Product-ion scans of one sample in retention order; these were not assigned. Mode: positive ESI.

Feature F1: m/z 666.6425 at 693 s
226.951 100
663.453 72
362.929 69
294.958 47
257.095 42
430.913 41
381.236 41
663.552 40
158.962 37
311.303 35
568.229 35
602.404 35
664.452 35
329.196 34
498.904 34
663.382 34
337.202 33
135.001 33
588.467 33
143.070 32
151.161 32
291.172 32

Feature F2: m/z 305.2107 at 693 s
236.901 100
289.202 96
303.195 96
181.046 92
227.060 86
303.160 73

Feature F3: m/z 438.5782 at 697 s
371.166 100
181.089 73
240.279 70
394.351 66
399.327 66
337.344 63
436.206 59
420.425 58
212.102 56
421.425 55
186.218 53
242.235 53
435.292 53
212.235 52
270.311 52
313.221 52
219.094 51
372.166 51
135.112 49
324.314 49
395.186 49
423.355 48

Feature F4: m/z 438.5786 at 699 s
371.162 100
115.067 62
214.255 62
215.267 62
159.961 57
387.165 56
298.972 54
376.063 49
435.223 49
242.280 47
353.120 44
367.132 42
137.130 41
390.241 41
436.353 36

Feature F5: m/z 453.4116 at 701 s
187.127 100
413.465 19
261.148 19
415.484 18
450.430 18
275.259 15
450.727 14
188.133 13
217.032 12
259.154 12
253.003 12
247.117 11
450.346 11
451.064 11
189.074 11
147.072 11
385.431 11
164.047 10
395.413 10
229.060 10

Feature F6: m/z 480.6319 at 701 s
302.791 100
441.504 95
273.261 91
376.344 87
477.516 79
216.767 75
343.313 71
312.335 70
179.093 66
257.273 64
439.684 64
308.096 62
411.307 62
461.233 62
442.521 50

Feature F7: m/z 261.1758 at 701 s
197.884 100
220.185 91
178.170 79
242.297 74
117.903 70
259.247 51

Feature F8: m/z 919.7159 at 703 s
578.566 100
563.535 68
227.060 63
506.510 62
604.559 49
591.541 48
564.531 39
494.798 39
535.489 35
478.501 35
593.551 35
650.751 34
535.524 32
478.462 31
579.583 31
609.553 30
651.598 29
563.580 28
477.492 28
507.509 28
590.546 28
565.533 27

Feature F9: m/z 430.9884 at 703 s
227.060 100
159.041 28
228.064 13
429.486 11
165.173 10
179.192 10
193.185 8
345.149 7
363.359 7
82.979 7
429.443 7
161.148 7
166.175 6
373.969 6
184.977 6
383.385 6
190.038 5
263.269 5
277.095 5
415.496 5
321.022 5

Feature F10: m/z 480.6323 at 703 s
441.508 100
275.219 85
243.293 78
258.283 77
185.174 70
147.156 62
247.202 62
435.499 62
193.224 58
200.200 58
369.448 57
339.973 55
159.035 51
426.067 51
478.700 51
227.060 36

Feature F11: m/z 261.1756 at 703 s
88.054 100
259.186 91
105.116 75
259.232 73
247.239 67
221.114 65

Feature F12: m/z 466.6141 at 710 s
464.743 100
464.011 69
463.509 64
169.030 60
256.252 57
332.341 57
399.388 57
159.042 56
408.501 55
293.319 54
377.058 52
430.036 49
220.194 46
227.062 39

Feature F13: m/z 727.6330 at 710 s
685.765 100
686.766 40
664.773 22
725.955 20
724.949 19
725.914 18
662.759 15
725.831 14
159.035 13
122.160 13
275.265 12
448.285 12
723.952 11
406.456 10
655.850 9
493.595 9
649.859 9
660.716 9
315.345 9
439.358 9
494.812 9
291.294 9

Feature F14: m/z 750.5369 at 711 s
709.722 100
711.723 69
710.726 44
712.730 13
227.059 11
681.787 8
631.729 7
748.218 7
748.821 6
655.622 6
695.669 6
495.806 6
653.630 6
693.686 6
656.473 5
481.513 5
713.735 5
709.340 5
523.479 5
159.045 5
195.185 4
337.269 4

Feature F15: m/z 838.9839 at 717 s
227.061 100
703.213 44
363.104 40
567.165 37
583.538 24
431.121 23
636.724 22
635.202 18
835.856 16
159.044 15
771.225 13
771.846 12
583.596 11
772.769 11
529.707 11
835.976 10
836.966 10
291.330 10
533.682 10
147.188 9
463.482 9
466.662 9

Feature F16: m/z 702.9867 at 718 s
431.018 100
227.006 77
159.002 47
363.013 23
699.656 21
700.774 17
567.019 16
637.568 16
636.578 13
432.020 12
311.296 11
700.131 11
700.715 11
430.459 10
699.156 10
699.738 10
632.571 10
228.019 9
635.030 9
461.467 9
297.284 8
213.026 8

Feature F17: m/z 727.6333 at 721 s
686.601 100
685.603 98
119.116 30
129.089 29
725.713 24
359.345 23
594.519 21
227.004 20
663.594 16
593.573 15
647.898 15
466.956 15
591.543 14
426.420 14
598.437 14
687.610 13
348.334 13
636.665 13
232.266 12
468.415 12
489.668 12
522.733 12

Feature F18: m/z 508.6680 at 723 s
217.199 100
263.200 97
440.162 93
469.411 89
507.120 84
506.712 82
216.923 81
226.254 77
506.318 77
165.049 74
466.492 73
506.467 73
256.298 71
506.417 71
250.249 69
435.327 69
443.377 69
472.390 69
505.516 69
381.341 64
468.385 64
141.045 63

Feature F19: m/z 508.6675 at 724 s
506.558 100
165.051 98
506.527 98
505.322 91
226.953 86
440.156 80
129.996 72
371.174 69
373.219 69
469.318 61
301.085 59
254.142 58
268.303 55
505.513 54
270.314 53
393.124 53
441.230 53
441.297 51
506.788 51
302.974 49
471.783 48
464.413 47

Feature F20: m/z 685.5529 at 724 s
683.434 100
683.568 49
682.559 49
618.424 47
648.453 36
381.306 27
683.522 27
226.953 27
683.621 26
294.932 26
621.430 26
362.930 25
341.022 24
301.206 23
363.256 23
498.894 23
429.082 22
164.920 22
295.192 21
429.314 21
576.350 21
432.098 21

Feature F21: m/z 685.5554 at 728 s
683.432 100
682.455 29
226.951 20
619.411 19
620.431 18
616.551 17
618.410 17
621.408 16
482.555 15
682.503 14
569.688 13
682.982 13
153.129 13
403.940 13
470.392 13
630.159 13
265.211 13
274.146 13
411.886 13
599.391 13
631.549 12
681.620 12

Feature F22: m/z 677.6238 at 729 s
663.454 100
551.329 53
495.261 51
591.487 44
590.470 35
439.197 31
435.281 30
675.469 26
664.448 25
496.262 23
360.197 22
659.492 22
388.202 19
552.322 19
608.430 19
381.161 18
128.029 18
417.271 18
591.447 18
226.950 17
608.393 17
142.932 17

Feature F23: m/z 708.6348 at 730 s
495.267 100
663.453 52
551.328 35
496.269 28
439.205 18
607.391 17
664.459 15
552.331 13
553.336 7
608.398 6
440.206 6
497.274 4
383.138 3
665.459 3
667.357 3
705.470 3
638.411 3
644.445 3

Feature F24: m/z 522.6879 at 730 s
270.318 100
454.158 35
519.327 35
520.579 35
243.131 31
298.353 29
485.380 29
146.121 28
268.260 28
520.472 28
519.477 26
485.288 26
519.414 26
213.059 25
396.825 25
114.128 25
254.285 25
297.995 25
232.984 24
413.310 24
475.396 24
516.320 24

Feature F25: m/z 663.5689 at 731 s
495.265 100
439.203 42
496.271 31
226.952 25
607.387 21
383.140 18
551.328 18
440.204 15
661.560 9
608.395 9
438.217 9
384.139 8
327.081 7
661.454 7
422.454 7
595.318 7
376.332 6
167.120 6
343.948 6
227.947 6
621.464 6
526.340 6

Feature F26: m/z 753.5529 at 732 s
685.435 100
686.436 47
711.378 32
709.381 32
710.386 24
712.381 16
687.449 14
688.456 9
226.954 7
693.346 6
142.120 6
620.419 6
751.919 6
303.188 5
245.059 5
683.437 5
713.440 5
751.661 5
449.149 5
94.063 5
397.302 5
713.392 5

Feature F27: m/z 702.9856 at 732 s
495.265 100
430.913 89
663.453 69
226.952 61
701.406 60
699.480 50
551.330 36
158.963 33
362.926 29
607.391 28
439.204 25
700.596 19
637.404 16
498.900 15
427.267 14
698.984 13
566.887 13
301.082 11
700.495 11
664.469 11
425.225 11
690.364 11

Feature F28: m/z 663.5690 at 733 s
495.267 100
439.204 93
607.393 85
496.265 51
383.140 49
362.923 39
551.326 27
440.209 24
608.393 22
226.949 20
384.143 19
661.481 18
552.329 15
327.079 11
307.116 11
430.916 11
602.442 11
660.403 11
397.261 9
248.165 9
497.272 9
320.205 9

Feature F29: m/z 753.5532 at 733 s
685.434 100
686.438 34
711.383 30
687.437 18
709.377 16
710.382 12
712.388 11
713.397 7
750.496 7
618.406 6
308.299 6
713.455 6
688.451 6
419.749 6
685.547 6
158.966 5
749.518 5
295.212 5
226.948 5
535.303 5
685.164 5
709.468 5

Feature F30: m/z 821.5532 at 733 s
685.437 100
686.440 55
226.950 20
687.441 19
158.961 17
157.084 16
162.128 15
161.106 14
817.510 12
817.655 11
156.138 10
819.454 9
164.139 9
158.096 9
543.331 8
160.115 8
160.846 8
397.269 8
463.461 8
537.345 8
280.026 8
146.097 7

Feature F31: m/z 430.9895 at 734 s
226.950 100
158.963 14
227.953 11
429.318 10
90.878 8
429.285 7
429.400 7
429.258 6
328.679 5
311.305 5
362.924 5
294.211 5
317.306 4
428.311 4
90.975 4
215.792 4
416.248 4
429.174 4
360.915 4
428.352 4
294.932 4

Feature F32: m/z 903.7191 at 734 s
226.950 100
885.557 96
826.539 70
838.488 64
245.097 63
886.559 55
770.841 55
825.532 54
362.928 52
887.567 51
702.863 50
837.476 50
634.880 44
241.181 40
294.939 37
430.911 34
505.260 33
853.523 31
532.259 26
270.985 25
827.558 25
901.653 25

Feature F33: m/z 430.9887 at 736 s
227.005 100
228.009 22
159.001 19
429.412 9
295.021 8
90.998 7
160.009 7
374.351 7
209.243 7
411.493 6
428.340 6
363.017 6
163.012 5
353.358 5
427.401 5
428.406 5
429.284 5
229.012 4

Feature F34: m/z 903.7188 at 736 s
885.761 100
227.006 54
886.762 48
825.729 41
703.028 29
826.726 27
887.762 27
635.030 26
854.723 24
158.999 23
431.013 18
809.731 16
245.155 15
686.589 15
838.668 14
241.231 13
363.018 13
901.742 13
845.756 12
386.243 12
499.026 12
700.664 12

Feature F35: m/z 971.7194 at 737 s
227.060 100
615.546 34
363.102 27
703.202 21
307.306 20
570.499 19
586.531 19
305.315 18
306.335 17
499.136 16
159.040 15
616.561 15
970.197 15
431.110 15
587.545 15
494.806 15
614.547 15
573.520 14
911.983 14
771.229 13
567.163 13
970.153 13

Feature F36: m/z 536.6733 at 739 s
520.770 100
473.024 91
493.236 86
520.726 82
520.840 80
371.332 77
534.825 77
492.782 71
534.589 71
88.117 70
296.180 70
504.350 68
385.101 66
473.258 66
493.794 66
535.110 66
227.067 64
453.997 64
318.943 63
337.298 63
451.528 63
266.091 50

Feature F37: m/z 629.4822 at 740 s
227.063 100
431.121 88
627.676 82
363.103 73
626.789 72
623.944 56
627.874 52
561.655 50
290.262 40
244.293 38
562.665 37
219.028 36
375.328 36
159.038 35
459.077 35
595.652 35
93.115 34
136.176 34
498.920 34
589.710 34
609.038 34
357.319 33

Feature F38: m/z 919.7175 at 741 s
591.547 100
592.548 30
677.624 30
531.491 28
659.605 24
832.954 20
227.059 19
902.972 18
678.630 16
559.508 16
503.487 16
476.488 16
660.610 14
901.972 12
532.500 11
594.546 11
918.032 10
599.575 9
476.442 8
904.019 8
593.554 8
815.928 8

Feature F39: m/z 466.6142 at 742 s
463.995 100
199.221 68
139.175 64
159.037 64
227.060 61
330.280 61
464.536 58
279.216 55
285.978 55
355.956 55
396.367 52
266.083 51
379.951 51
438.453 49
464.740 48
463.738 47
465.006 47

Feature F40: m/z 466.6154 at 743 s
158.173 100
159.038 87
426.354 85
181.168 77
463.998 75
464.710 73
219.197 72
347.349 72
433.780 72
463.437 68
228.067 65
386.427 65
141.115 63
464.498 63
383.365 62
399.356 62
227.061 60
397.290 58
464.539 40

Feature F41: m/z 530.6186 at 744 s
227.059 100
528.804 31
159.039 27
313.066 18
384.723 17
401.487 16
313.947 15
187.127 15
373.253 15
527.681 15
404.200 14
363.094 14
394.142 14
278.282 14
285.938 14
528.642 14
309.782 13
420.676 13
199.916 12
327.053 12
493.577 12
525.562 12

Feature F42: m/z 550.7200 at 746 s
508.789 100
509.791 31
548.724 20
493.821 11
312.352 11
228.073 11
507.614 10
189.857 9
548.904 9
239.209 9
547.722 9
355.432 9
508.935 9
450.705 8
533.754 8
206.179 8
349.322 8
442.510 8
451.660 8
509.712 8
548.096 8
549.101 7

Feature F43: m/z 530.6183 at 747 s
227.058 100
431.125 35
528.666 33
159.036 31
499.833 29
528.807 29
91.028 25
481.736 23
163.016 23
239.264 22
409.376 22
482.750 22
509.815 22
497.576 21
326.173 20
363.112 20
517.009 20
465.500 19
484.449 19
339.687 18
377.372 18
395.409 18

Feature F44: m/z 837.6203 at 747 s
227.060 100
583.535 38
567.164 28
581.514 23
584.529 18
159.041 16
431.120 14
771.225 12
568.166 11
363.108 10
771.783 10
635.179 10
835.882 8
703.199 8
585.522 8
555.596 7
331.189 7
423.372 7
441.213 6
658.802 6
158.930 6
273.110 6

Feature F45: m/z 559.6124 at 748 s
227.057 100
515.114 100
354.302 98
557.745 95
113.039 93
557.710 92
219.032 85
333.391 83
541.812 83
307.296 81
330.999 81
143.006 75
159.034 73
464.427 71
273.106 69
557.810 69
261.308 68
425.340 68
133.176 66
421.098 66
423.060 66
519.669 66

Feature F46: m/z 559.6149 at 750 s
143.006 100
227.055 63
228.070 48
217.041 41
307.076 41
556.733 39
557.113 37
431.123 35
486.833 35
557.582 35
229.216 32
275.982 32
356.065 32
357.177 31
495.719 29
557.841 29
259.012 28
410.499 28
353.068 27
557.647 20
557.738 19

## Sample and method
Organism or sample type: Cyanobacteria
MS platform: maXis
Preparation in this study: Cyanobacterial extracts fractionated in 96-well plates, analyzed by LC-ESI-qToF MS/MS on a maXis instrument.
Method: LC-ESI-qToF MS/MS, maXis
Title: Cyanobacteria
